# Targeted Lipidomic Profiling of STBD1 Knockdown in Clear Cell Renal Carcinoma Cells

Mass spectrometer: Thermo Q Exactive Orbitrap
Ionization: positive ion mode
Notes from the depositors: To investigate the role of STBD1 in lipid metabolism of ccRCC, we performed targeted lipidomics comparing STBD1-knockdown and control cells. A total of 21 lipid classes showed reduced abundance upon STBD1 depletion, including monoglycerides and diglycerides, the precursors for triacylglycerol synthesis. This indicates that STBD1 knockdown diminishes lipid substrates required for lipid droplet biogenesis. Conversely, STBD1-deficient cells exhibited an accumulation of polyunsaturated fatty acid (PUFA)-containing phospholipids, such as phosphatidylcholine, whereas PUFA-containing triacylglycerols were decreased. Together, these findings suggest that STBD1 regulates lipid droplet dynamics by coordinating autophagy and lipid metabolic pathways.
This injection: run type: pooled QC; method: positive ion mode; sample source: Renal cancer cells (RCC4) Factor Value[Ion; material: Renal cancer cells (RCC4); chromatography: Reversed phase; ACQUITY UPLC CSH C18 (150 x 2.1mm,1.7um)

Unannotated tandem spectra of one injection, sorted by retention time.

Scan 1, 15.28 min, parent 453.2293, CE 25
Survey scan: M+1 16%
strong (>30%): 102.1282

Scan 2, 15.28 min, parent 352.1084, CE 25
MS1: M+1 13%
strong (>30%): 102.1283
weak (<5%): 117.8361 309.1082

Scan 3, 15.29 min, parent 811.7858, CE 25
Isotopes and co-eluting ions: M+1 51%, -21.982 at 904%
strong (>30%): 811.7852
medium (5-30%): 578.9224 579.0056
weak (<5%): 78.1117 85.0666 134.1263 179.8128 662.1556 664.6331 704.4795

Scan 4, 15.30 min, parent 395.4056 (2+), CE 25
strong (>30%): 386.8921 395.4055
medium (5-30%): 97.4822 337.8477 387.3937 732.7470
weak (<5%): 522.5980

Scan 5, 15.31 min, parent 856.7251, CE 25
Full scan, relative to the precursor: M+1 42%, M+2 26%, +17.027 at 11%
strong (>30%): 83.0866 85.1017 95.0860 101.0601 109.1017 184.0741 213.9624 507.5980 537.4860

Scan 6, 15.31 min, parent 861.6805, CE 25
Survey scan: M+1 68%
strong (>30%): 81.0709 184.0739 631.4800 689.5309
medium (5-30%): 86.0198 125.1296 246.1672 246.8568 286.9250 311.7227 342.7360 645.5080

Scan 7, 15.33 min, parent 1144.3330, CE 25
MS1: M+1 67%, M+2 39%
strong (>30%): 91.0582 167.0554 225.0439 239.0958 299.0620 300.0632 355.0693 356.0708 359.0270
medium (5-30%): 149.0451 221.0848 240.0965 253.1102 285.0106 295.1019 301.0597 313.0782 357.0700 360.0287 361.0265 369.0847 370.0851 371.0800 418.9959 429.0919 431.0902 443.1078 945.1245

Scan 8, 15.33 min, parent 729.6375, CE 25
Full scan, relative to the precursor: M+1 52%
strong (>30%): 729.6375
weak (<5%): 81.0708 93.9451 151.9544 313.2767

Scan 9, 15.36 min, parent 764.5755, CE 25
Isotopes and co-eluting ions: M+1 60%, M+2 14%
strong (>30%): 102.1283

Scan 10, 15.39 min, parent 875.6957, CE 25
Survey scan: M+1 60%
strong (>30%): 184.0733 433.3283 491.3316 545.4552 573.4835 617.4722 645.5109 703.5458 717.5598 829.6824
medium (5-30%): 240.0619 251.1263 253.0687 349.2349 405.2978 419.3095 421.2543 449.2898 461.3612 505.3494 523.4710 548.3463 575.4238 631.4883 659.5213 673.5386 719.5239 733.5529

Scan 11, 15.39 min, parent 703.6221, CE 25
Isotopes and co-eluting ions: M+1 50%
strong (>30%): 703.6229
weak (<5%): 98.9223 144.1217 219.2354 284.1831 613.0303

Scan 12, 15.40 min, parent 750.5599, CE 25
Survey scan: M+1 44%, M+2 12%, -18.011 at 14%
strong (>30%): 88.1127
weak (<5%): 339.2880 451.4138

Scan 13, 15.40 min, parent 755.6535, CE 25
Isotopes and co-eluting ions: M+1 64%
strong (>30%): 578.9853 755.6523
medium (5-30%): 109.1015 184.0739 237.1685 250.7724 350.8408 605.8309

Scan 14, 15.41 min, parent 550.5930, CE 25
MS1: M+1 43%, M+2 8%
strong (>30%): 550.5928
weak (<5%): 298.3105

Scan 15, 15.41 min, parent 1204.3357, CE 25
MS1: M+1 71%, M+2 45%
strong (>30%): 91.0580 167.0556 225.0430 239.0950 299.0619 300.0626 355.0701 359.0285
medium (5-30%): 149.0451 221.0845 222.0853 226.0435 240.0958 241.0923 281.0512 285.0097 295.1033 301.0597 344.9760 356.0709 357.0681 360.0290 361.0264 415.0371 416.0373 429.0889 430.0897 431.0872

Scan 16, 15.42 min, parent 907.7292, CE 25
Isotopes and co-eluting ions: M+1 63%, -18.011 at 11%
strong (>30%): 80.9479 80.9673 91.0579 239.0944 299.0622 355.0707 359.0280 844.3380

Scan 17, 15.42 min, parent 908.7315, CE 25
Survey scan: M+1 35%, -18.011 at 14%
strong (>30%): 75.0403 81.0706 197.0808 372.2518 416.7643 523.6508

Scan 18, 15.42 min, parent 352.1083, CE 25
strong (>30%): 102.1283
medium (5-30%): 97.4816

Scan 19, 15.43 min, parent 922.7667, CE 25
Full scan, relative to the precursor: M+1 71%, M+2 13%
strong (>30%): 81.0706 95.0858 98.1253 108.1434 109.1018 115.9102 146.9820 192.1510

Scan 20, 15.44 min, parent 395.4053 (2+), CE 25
strong (>30%): 386.8922 395.4058
medium (5-30%): 337.8488 387.3941
weak (<5%): 97.4832 522.5947

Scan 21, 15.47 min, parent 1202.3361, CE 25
strong (>30%): 167.0556 225.0430 239.0950 299.0619 355.0701 359.0285 429.0891
medium (5-30%): 91.0580 149.0451 221.0845 281.0512 285.0099 295.1034 341.0180 344.9767 415.0369 418.9954 503.1075
weak (<5%): 227.0222

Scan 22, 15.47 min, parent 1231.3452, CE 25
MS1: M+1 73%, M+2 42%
strong (>30%): 230.0439 272.2645 354.3696 395.4834 526.7394 611.3398 764.0521 1143.4080

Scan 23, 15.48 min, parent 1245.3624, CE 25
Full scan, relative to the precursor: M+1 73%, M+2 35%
strong (>30%): 149.9895 230.0611 330.8864 923.7919

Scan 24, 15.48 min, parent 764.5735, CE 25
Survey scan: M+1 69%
strong (>30%): 102.1283

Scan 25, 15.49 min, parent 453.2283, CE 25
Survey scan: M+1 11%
strong (>30%): 102.1283

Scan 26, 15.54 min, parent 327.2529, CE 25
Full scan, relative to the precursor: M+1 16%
strong (>30%): 81.0705 89.0605 95.0862 109.1015 123.1166 127.1120 128.0199 133.0863 327.2524
medium (5-30%): 119.9171 135.1171

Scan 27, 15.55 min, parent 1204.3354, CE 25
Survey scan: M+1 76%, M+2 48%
strong (>30%): 91.0580 167.0556 225.0429 239.0950 299.0619 300.0623 355.0699 359.0287
medium (5-30%): 149.0452 221.0846 226.0438 240.0955 241.0920 281.0512 285.0097 295.1036 301.0597 344.9756 356.0706 357.0683 360.0286 361.0262 415.0372 416.0377 418.9957 429.0888 430.0905 431.0876

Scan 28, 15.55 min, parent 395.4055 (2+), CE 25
strong (>30%): 386.8922 395.4057
medium (5-30%): 97.4791 97.4863 337.8508 387.3940 732.7493
weak (<5%): 522.5956

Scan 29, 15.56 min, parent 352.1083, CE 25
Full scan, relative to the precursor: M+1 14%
strong (>30%): 102.1283
medium (5-30%): 97.4841
weak (<5%): 83.2071 97.2593 102.2641 120.6300

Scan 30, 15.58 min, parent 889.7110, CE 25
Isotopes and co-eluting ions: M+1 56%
strong (>30%): 433.3272 447.3430 631.4872 717.5688
medium (5-30%): 181.0839 215.9857 230.0760 294.0947 313.3059 419.3124 505.3445 519.3647 559.4658 645.5150 687.5516 731.5748 733.5615 747.5723 824.2726 843.7046

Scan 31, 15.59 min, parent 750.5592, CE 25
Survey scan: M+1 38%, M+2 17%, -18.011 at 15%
strong (>30%): 88.1127

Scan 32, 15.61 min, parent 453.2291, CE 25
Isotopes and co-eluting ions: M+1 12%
strong (>30%): 102.1283

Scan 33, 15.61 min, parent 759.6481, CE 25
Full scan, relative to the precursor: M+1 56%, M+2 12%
strong (>30%): 759.6475
medium (5-30%): 184.0741 299.0631 495.4419 509.4593
weak (<5%): 159.8715 167.0557 172.0921 202.1175 300.0615 301.0245 355.0752 359.0333 360.0293 414.2542 462.2093 503.4094 517.4230 531.4370 715.8984

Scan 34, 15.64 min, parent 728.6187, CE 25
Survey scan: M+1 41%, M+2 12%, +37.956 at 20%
strong (>30%): 83.0110 167.1044 195.0988 211.0942 563.4457
medium (5-30%): 258.2821 726.5917

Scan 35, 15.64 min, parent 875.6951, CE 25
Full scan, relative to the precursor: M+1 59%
strong (>30%): 184.0745 419.3147 491.3287 573.4910 645.5082 703.5470
medium (5-30%): 81.0707 126.0399 237.8469 305.7559 448.1976 535.3521 621.4821

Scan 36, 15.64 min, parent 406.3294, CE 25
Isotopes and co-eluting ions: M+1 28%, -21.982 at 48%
strong (>30%): 360.3232 406.3286
medium (5-30%): 209.0160 329.0861

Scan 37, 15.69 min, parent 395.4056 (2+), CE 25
strong (>30%): 386.8922 387.3933 395.4055
medium (5-30%): 97.4805 337.8494 732.7465

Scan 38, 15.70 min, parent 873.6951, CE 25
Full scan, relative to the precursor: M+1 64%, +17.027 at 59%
strong (>30%): 873.6932
medium (5-30%): 97.0771 184.0733 523.4706 578.8850 578.9640 617.4472 645.4843
weak (<5%): 351.2310 392.8414 545.4550 654.1309 805.6345

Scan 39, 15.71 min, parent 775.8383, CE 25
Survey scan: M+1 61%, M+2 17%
strong (>30%): 775.8392
medium (5-30%): 254.2480 522.5981

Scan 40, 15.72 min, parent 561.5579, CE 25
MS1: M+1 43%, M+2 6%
strong (>30%): 561.5585
weak (<5%): 109.1019 329.0429

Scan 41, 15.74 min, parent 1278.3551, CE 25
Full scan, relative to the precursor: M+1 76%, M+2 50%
strong (>30%): 167.0556 225.0431 239.0951 299.0620 355.0701 356.0708 359.0286
medium (5-30%): 91.0580 149.0451 221.0845 226.0435 240.0958 241.0924 281.0511 285.0096 295.1035 300.0626 301.0597 344.9763 357.0682 360.0290 361.0265 415.0369 416.0370 417.0350 429.0892 430.0896 431.0870

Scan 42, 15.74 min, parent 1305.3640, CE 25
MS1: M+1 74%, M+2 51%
strong (>30%): 97.4848
medium (5-30%): 81.2706 88.3575 97.4780 120.2311 277.2371 409.5439 420.1049 754.6842

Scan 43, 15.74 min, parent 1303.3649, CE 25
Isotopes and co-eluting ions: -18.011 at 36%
strong (>30%): 82.9207 95.9391 111.1511 123.0394 332.0356 591.5623 738.2955 1151.7765

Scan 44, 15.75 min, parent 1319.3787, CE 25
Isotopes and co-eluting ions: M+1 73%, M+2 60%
strong (>30%): 94.0774 229.8841 435.3600 760.0206 815.6118 909.1519 1207.6293

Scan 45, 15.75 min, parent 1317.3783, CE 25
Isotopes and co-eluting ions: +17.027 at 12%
strong (>30%): 312.3859 346.7130 376.2817 622.3171 700.9136 764.1827

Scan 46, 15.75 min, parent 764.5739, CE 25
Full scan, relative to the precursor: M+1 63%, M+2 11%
strong (>30%): 102.1283

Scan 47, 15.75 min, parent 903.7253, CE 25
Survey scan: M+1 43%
strong (>30%): 184.0735 461.3616 745.5973 857.7254 903.7360
medium (5-30%): 181.0478 185.0765 195.0988 211.0945 240.0610 251.1276 331.8280 377.2664 406.7303 449.2879 477.3187 489.3564 490.7273 505.3477 533.3839 551.5012 573.4839 645.5009 659.5146 701.5670 731.5753 743.5979 761.5845

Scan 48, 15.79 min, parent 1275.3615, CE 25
strong (>30%): 91.0580 167.0563 225.0431 239.0951 299.0618 355.0704 359.0293
medium (5-30%): 149.0455 221.0847 230.0504 285.0097 313.0102 415.0359 429.0889 485.8679 505.7950 709.4402 734.5266 1163.0819

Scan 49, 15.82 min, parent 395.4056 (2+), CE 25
strong (>30%): 386.8924 387.3939 395.4057
medium (5-30%): 97.4825 337.8497 732.7470

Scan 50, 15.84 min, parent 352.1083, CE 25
strong (>30%): 102.1282
weak (<5%): 178.2182 230.1518 230.1747 265.0090

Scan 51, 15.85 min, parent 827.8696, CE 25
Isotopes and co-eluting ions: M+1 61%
strong (>30%): 827.8715
medium (5-30%): 91.9860 306.2794 522.5978
weak (<5%): 91.9797 306.2444
